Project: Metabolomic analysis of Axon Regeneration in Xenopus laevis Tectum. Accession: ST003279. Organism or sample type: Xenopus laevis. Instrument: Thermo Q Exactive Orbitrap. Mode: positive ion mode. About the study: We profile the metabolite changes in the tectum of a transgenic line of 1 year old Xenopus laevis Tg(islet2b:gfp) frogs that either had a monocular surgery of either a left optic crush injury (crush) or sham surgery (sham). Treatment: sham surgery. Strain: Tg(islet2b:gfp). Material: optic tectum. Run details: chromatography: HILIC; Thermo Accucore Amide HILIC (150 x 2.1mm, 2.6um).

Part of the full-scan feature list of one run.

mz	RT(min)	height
768.551	3.62	9.9e5
146.117	3.62	5.8e5
740.520	3.62	5.3e5
228.231	3.62	2.9e5
230.247	3.62	2.1e5
114.066	3.66	1.2e6
272.184	3.66	5.0e5
124.087	3.66	2.7e5
508.301	3.66	2.5e5
702.541	3.66	1.8e5
81.393	3.71	2.6e5
84.507	3.71	2.5e5
89.617	3.73	1.1e6
89.841	3.75	2.3e5
818.603	3.76	1.3e6
778.535	3.76	1.1e6
792.587	3.76	1.1e6
878.566	3.76	1.1e6
756.551	3.76	8.1e5
348.209	3.76	5.6e5
830.566	3.76	4.0e5
744.552	3.76	2.5e5
92.508	3.76	2.3e5
92.732	3.76	1.8e5
89.728	3.76	1.8e5
718.572	3.78	2.0e6
81.394	3.78	2.0e6
84.508	3.78	1.9e6
744.587	3.78	1.7e6
704.520	3.78	1.1e6
794.603	3.78	9.0e5
772.619	3.78	9.0e5
84.620	3.78	8.9e5
854.566	3.78	8.8e5
81.505	3.78	8.8e5
716.556	3.78	7.1e5
84.507	3.78	6.0e5
81.393	3.78	5.7e5
89.729	3.78	5.4e5
86.951	3.78	4.9e5
